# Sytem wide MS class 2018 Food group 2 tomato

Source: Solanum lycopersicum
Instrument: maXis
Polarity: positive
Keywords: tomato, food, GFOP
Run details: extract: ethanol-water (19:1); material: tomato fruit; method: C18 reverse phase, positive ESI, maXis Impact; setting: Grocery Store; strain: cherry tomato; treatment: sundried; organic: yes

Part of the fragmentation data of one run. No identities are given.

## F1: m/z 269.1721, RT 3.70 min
mass;Height
93.0697;50
167.0619;35
182.0820;33
185.0698;55
207.0914;41
223.0875;114
250.1944;41
267.1580;47
269.1720;999

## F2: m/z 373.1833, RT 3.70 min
mass;Height
160.0762;44
215.1159;37
281.1287;107
299.1414;150
300.1412;41
327.1351;117
371.1660;72
373.1838;999

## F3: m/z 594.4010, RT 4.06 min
mass;Height
145.0544;46
159.1165;51
163.1164;45
181.1225;45
183.1429;48
221.1603;50
255.2088;123
273.2185;51
293.2092;50
381.1863;106
435.2769;102
574.3797;62
576.3883;999
577.3925;592
578.4072;80
579.3595;54
591.2418;48
592.2952;48
592.3841;76
594.3931;74

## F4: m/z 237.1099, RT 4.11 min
mass;Height
205.0779;142
206.0834;999
207.0905;616
208.0964;68
235.0862;534

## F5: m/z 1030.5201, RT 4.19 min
mass;Height
127.0393;29
255.2095;23
376.3034;24
1012.5144;248
1013.5142;103
1014.5068;31
1028.5121;51
1030.5221;999

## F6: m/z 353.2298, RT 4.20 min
mass;Height
119.0836;48
196.0737;63
224.0726;75
327.1407;51
335.2184;272
351.1727;85
351.2071;88
353.2311;999

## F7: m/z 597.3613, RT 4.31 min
mass;Height
151.1113;17
161.1407;19
179.1063;22
284.0885;20
311.0840;57
333.0609;60
577.3425;32
579.3500;40
580.3530;30
581.3619;27
594.3381;36
595.3467;424
597.3591;999

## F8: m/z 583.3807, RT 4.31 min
mass;Height
333.0618;57
580.3543;81
581.2894;64
581.3651;999
583.3815;879

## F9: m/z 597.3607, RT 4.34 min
mass;Height
135.0795;23
187.1518;29
194.0818;33
284.0867;29
333.0620;28
361.1625;25
395.2326;24
579.3487;45
594.3351;40
595.3461;530
597.3594;999

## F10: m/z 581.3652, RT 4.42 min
mass;Height
159.1183;13
184.0712;20
228.1006;23
345.2383;16
489.3580;17
521.3018;14
558.0176;16
561.3437;14
563.3558;24
578.3342;24
578.4041;15
579.2309;21
579.3489;334
581.3676;999

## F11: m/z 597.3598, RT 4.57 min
mass;Height
577.3382;38
579.3500;56
594.3295;57
595.3433;893
597.3604;999

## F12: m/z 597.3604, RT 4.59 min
mass;Height
577.3356;53
579.3487;65
594.3321;67
595.3453;880
597.3597;999

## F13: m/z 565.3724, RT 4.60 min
mass;Height
105.0688;26
125.0944;18
136.0605;17
184.0736;36
188.0698;16
279.1574;39
379.2433;25
547.3561;20
562.3255;25
563.2279;33
563.3553;363
565.3705;999

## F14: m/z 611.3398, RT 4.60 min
mass;Height
153.0875;34
260.0771;48
279.1622;33
293.2145;34
309.2108;42
333.1994;47
353.2262;73
428.3138;90
429.3129;48
519.3312;36
537.3290;45
551.2894;32
590.3677;364
591.3712;215
593.3327;91
594.3462;52
595.3458;42
596.3458;35
608.3214;49
609.3264;555
609.4094;38
611.3397;999

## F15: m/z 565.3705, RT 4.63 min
mass;Height
127.0379;27
149.1322;20
159.1180;23
184.0724;54
279.1534;16
309.1673;77
363.2415;20
377.2299;17
552.3289;18
562.3491;20
563.2003;38
563.2798;37
563.3551;370
565.3715;999

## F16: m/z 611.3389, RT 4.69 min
mass;Height
139.1080;32
173.1151;57
350.2037;32
351.2118;36
428.3257;39
593.3417;41
594.3340;42
595.3418;64
608.3093;117
609.3231;592
611.3378;999

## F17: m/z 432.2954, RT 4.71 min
mass;Height
98.0607;44
128.0697;336
146.0810;999
147.0845;49
318.1931;146
430.3723;50
432.2957;102

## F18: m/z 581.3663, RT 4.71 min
mass;Height
248.1123;36
446.2763;31
563.3577;42
579.3494;676
581.3645;999

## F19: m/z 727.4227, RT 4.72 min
mass;Height
165.1255;39
437.2279;43
547.3555;45
724.3925;85
725.4100;819
727.4241;999

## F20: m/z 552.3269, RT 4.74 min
mass;Height
104.1078;100
119.0837;46
124.9962;58
135.0809;65
137.0966;47
163.1114;41
175.1458;43
184.0735;999
534.3209;62
549.3738;137
550.3797;57
552.3287;266

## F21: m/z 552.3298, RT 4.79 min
mass;Height
104.1051;222
105.1090;40
121.1010;45
151.1092;49
163.1090;63
184.0737;999
185.0741;56
258.1087;62
327.2135;75
534.3199;87
535.3223;78
549.2977;69
549.3729;181
550.2996;58
550.3344;73
550.3827;112
552.3278;511

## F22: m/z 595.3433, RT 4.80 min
mass;Height
521.3548;29
533.2520;57
535.2897;60
536.2781;29
577.3359;51
579.3485;33
579.3964;29
592.3229;47
593.3276;654
595.3437;999

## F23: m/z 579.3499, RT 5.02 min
mass;Height
109.1002;22
119.0846;22
127.0371;17
135.1175;16
136.0633;23
143.1092;18
147.0448;17
181.1216;17
277.1438;39
277.2164;47
279.1573;18
289.0540;16
323.1840;17
325.1988;187
326.2010;42
363.2097;22
379.2110;27
380.2035;16
445.3002;16
519.2886;22
521.2960;16
559.3257;17
561.3445;63
563.3542;60
564.3600;23
576.3111;31
577.3348;313
579.3488;999

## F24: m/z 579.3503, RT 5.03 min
mass;Height
123.1185;15
125.0980;17
136.0619;27
145.0476;20
145.1012;15
151.1102;18
155.1054;19
177.1265;16
249.1486;17
277.1418;77
277.2191;27
278.1418;30
279.2316;41
293.2122;16
297.2398;18
325.1971;103
326.2016;28
363.2141;25
445.2925;25
446.2997;15
561.3420;41
562.3392;18
563.3611;43
576.3300;16
577.3323;358
579.3481;999

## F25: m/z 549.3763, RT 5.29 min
mass;Height
184.0725;78
547.3594;999
549.3756;969

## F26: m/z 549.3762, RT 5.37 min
mass;Height
184.0742;31
546.3465;32
547.3601;626
549.3754;999

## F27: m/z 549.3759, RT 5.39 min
mass;Height
531.3644;13
547.3609;249
549.3761;999

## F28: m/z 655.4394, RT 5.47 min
mass;Height
307.1841;43
325.1986;999
326.2023;256
351.2129;82
353.2304;371
354.2327;89

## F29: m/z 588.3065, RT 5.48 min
mass;Height
104.1077;170
124.9999;45
184.0733;999
185.0767;103
258.1096;40
335.2191;44
534.3220;61
570.2949;80
588.3071;230

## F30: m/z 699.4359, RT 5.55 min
mass;Height
351.1841;134
352.1902;45
353.2294;328
354.2356;58
367.2058;88
368.2105;47
369.1954;999
370.1985;255
373.2025;41
375.2116;111
387.2059;868
388.2087;158
681.4252;65
696.4359;374
697.4462;116
699.4309;68
